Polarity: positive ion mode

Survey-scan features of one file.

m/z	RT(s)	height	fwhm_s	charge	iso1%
223.990	43	3.1e2	4	-	-
111.012	43	2.4e2	5	-	-
200.974	43	2.2e2	5	-	-
140.963	43	2.2e2	4	-	-
214.915	43	1.7e2	4	-	-
128.022	43	1.2e2	5	-	-
640.888	43	1.2e2	4	-	-
413.886	43	1.1e2	3	-	-
638.890	43	1.1e2	4	-	-
151.039	43	1.0e2	4	-	-
671.840	43	9.8e1	4	-	-
183.965	43	9.3e1	5	-	-
268.949	43	9.1e1	3	-	-
414.884	43	8.7e1	2	-	-
642.877	43	8.2e1	3	-	-
113.966	43	7.5e1	6	-	-
384.931	43	6.9e1	4	-	-
110.001	43	7.4e2	3	-	-
182.964	43	3.0e2	5	-	-
213.918	43	1.9e2	4	-	-
129.040	43	1.4e2	4	-	-
114.989	43	1.4e2	4	-	-
224.993	43	1.1e2	3	-	-
184.964	43	1.0e2	4	-	-
382.933	43	9.7e1	3	-	-
183.967	43	9.5e1	3	-	-
202.975	43	7.5e1	3	-	-
669.838	43	6.9e1	3	-	-
201.978	43	6.6e1	4	-	-
300.902	43	6.5e1	3	-	-
299.900	43	6.3e1	3	-	-
112.008	44	2.5e2	5	1	9
112.970	44	8.4e1	4	-	-
320.868	46	6.8e2	3	-	-
488.795	46	2.3e2	3	-	-
526.764	46	3.3e2	3	-	-
528.760	46	1.5e2	3	-	-
864.602	46	7.6e1	2	-	-
276.879	46	6.1e1	3	-	-
542.734	47	8.6e2	4	-	-
458.773	47	7.1e2	3	-	-
544.733	47	4.5e2	3	-	-
460.773	47	3.4e2	4	-	-
274.877	47	2.7e2	4	-	-
710.661	47	1.4e2	2	-	-
190.914	47	9.8e1	4	-	-
694.687	47	9.7e1	2	-	-
610.727	47	8.5e1	2	-	-
358.842	47	8.5e1	3	-	-
712.659	47	8.4e1	3	-	-
696.682	47	7.1e1	2	-	-
632.657	47	3.6e2	3	-	-
716.618	47	3.1e2	2	-	-
800.577	47	2.2e2	3	-	-
290.847	48	2.6e3	3	-	-
206.881	48	1.6e3	2	-	-
122.923	48	9.9e2	4	-	-
292.850	48	8.9e2	3	1	4
208.887	48	4.9e2	3	-	-
464.733	48	2.5e2	2	-	-
124.926	48	2.3e2	3	-	-
718.617	48	2.2e2	4	-	-
291.856	48	1.3e2	3	-	-
888.536	48	7.0e1	3	-	-
207.896	48	6.6e1	3	-	-
171.019	50	3.7e2	2	-	-
185.034	50	3.3e2	2	-	-
222.031	50	2.2e2	2	-	-
174.898	50	2.1e2	3	-	-
184.074	50	1.6e2	3	-	-
105.112	50	8.8e1	3	-	-
133.062	50	7.4e1	3	-	-
258.113	51	1.9e2	3	-	-
186.019	51	1.4e2	3	-	-
130.048	51	3.8e2	4	1	10
148.059	52	4.8e2	4	1	11
215.020	52	2.3e2	4	-	-
147.078	52	2.0e2	4	-	-
104.071	52	1.7e2	2	-	-
102.056	52	9.8e1	4	-	-
252.977	52	6.1e1	4	-	-
219.028	53	1.9e2	6	-	-
455.117	54	5.7e2	3	1	20
138.053	54	4.2e2	3	-	-
293.064	55	7.8e2	3	-	-
116.068	55	5.0e2	2	-	-
383.084	56	6.7e2	4	-	-
723.200	56	4.9e2	3	1	29
335.067	56	3.6e2	2	-	-
1065.324	56	1.9e2	2	-	-
343.128	56	1.5e2	2	-	-
783.220	56	1.1e2	3	-	-
489.200	56	1.1e2	4	-	-
348.071	56	8.3e2	2	1	16
543.134	56	5.5e2	4	-	-
365.108	56	3.9e2	4	-	-
127.040	56	1.8e2	3	-	-
490.189	56	1.6e2	4	-	-
484.122	56	1.5e2	3	-	-
145.052	56	1.3e2	2	-	-
514.132	56	1.2e2	3	-	-
261.042	56	1.1e2	4	-	-
738.158	56	9.6e1	3	1	61
337.093	56	7.0e1	2	-	-
576.102	56	6.6e1	2	-	-
643.176	57	1.3e2	3	-	-
859.136	57	9.3e1	4	-	-
261.039	57	9.3e1	3	-	-
161.094	57	6.5e1	4	-	-
322.087	57	6.4e1	3	-	-
859.127	57	1.2e2	4	-	-
118.087	58	1.7e2	4	-	-
242.996	67	8.9e1	3	-	-
118.087	79	2.4e2	3	1	6
484.124	79	1.6e2	3	-	-
349.078	80	1.4e2	2	-	-
277.039	80	8.3e1	4	-	-
133.034	85	1.0e2	5	-	-
150.059	86	1.7e2	5	-	-
242.993	89	1.3e2	7	-	-
169.014	90	1.4e2	6	-	-
129.019	92	1.5e2	8	-	-
438.990	92	1.0e2	4	-	-
437.982	92	1.3e2	6	-	-
437.977	93	1.4e2	7	-	-
393.987	93	1.7e2	7	-	-
139.003	94	1.3e2	4	1	10
337.093	101	9.1e1	9	2	33
123.043	107	4.1e2	5	-	-
165.053	107	3.8e2	5	-	-
166.062	107	7.0e1	5	-	-
643.178	108	2.3e2	2	-	-
514.135	108	7.3e1	5	-	-
130.052	108	6.9e1	9	-	-
323.085	108	6.5e1	5	-	-
322.087	108	3.4e2	4	-	-
330.067	108	1.4e2	5	-	-
332.140	109	1.5e2	4	-	-
113.036	110	6.7e1	4	-	-
229.160	110	6.3e1	7	-	-
165.054	112	4.5e2	4	-	-
613.165	112	3.9e2	3	-	-
147.046	112	1.0e2	4	-	-
484.116	112	9.3e1	5	-	-
183.087	112	8.9e1	4	-	-
307.083	113	3.7e2	4	2	32
136.076	113	2.5e2	4	1	14
308.092	113	9.0e1	3	-	-
355.080	113	7.4e1	4	-	-
346.060	113	1.6e2	4	-	-
101.024	113	9.6e1	3	-	-
269.165	113	6.3e1	3	-	-
132.101	117	4.3e2	4	-	-
348.075	117	2.8e2	4	-	-
136.063	119	2.7e2	3	-	-
133.109	122	9.1e1	3	-	-
132.096	123	6.2e2	2	-	-
152.059	123	8.3e1	3	-	-
141.960	125	6.3e1	7	-	-
229.158	129	1.2e2	3	-	-
158.964	132	6.1e1	20	-	-
538.132	138	6.6e1	4	-	-
141.961	140	6.3e1	49	-	-
247.129	148	7.6e1	3	-	-
167.093	153	1.9e2	3	-	-
121.086	153	1.5e2	3	-	-
131.051	153	8.3e1	3	-	-
384.120	158	7.2e1	3	-	-
203.143	159	6.3e1	2	-	-
281.152	161	8.4e1	3	-	-
219.136	164	1.5e2	3	-	-
219.053	167	1.3e2	3	-	-
233.149	171	6.6e1	4	-	-
219.052	171	1.2e2	4	-	-
158.964	174	7.5e1	41	-	-
474.179	176	4.3e2	3	1	20
158.963	179	6.9e1	5	-	-
298.102	182	9.5e1	3	-	-
501.131	184	9.7e1	3	-	-
448.198	189	5.1e2	3	1	27
188.066	192	7.7e2	3	-	-
205.098	192	4.1e2	2	-	-
561.247	196	2.0e2	3	-	-
359.231	198	8.0e1	4	-	-
231.173	201	1.8e2	3	-	-
141.962	206	6.1e1	50	-	-
158.964	211	8.5e1	64	-	-
581.150	216	4.2e3	3	1	31
613.142	216	9.9e1	4	-	-
1161.309	216	9.4e1	2	-	-
563.145	216	8.3e1	2	-	-
693.088	217	9.1e1	3	-	-
436.183	217	7.5e1	8	-	-
438.194	218	7.5e1	3	-	-
634.070	227	6.8e1	7	-	-
582.159	228	2.9e3	3	1	24
1161.311	228	2.5e2	4	1	56
563.149	228	1.7e2	4	-	-
613.148	228	1.7e2	4	-	-
1742.465	228	1.2e2	2	-	-
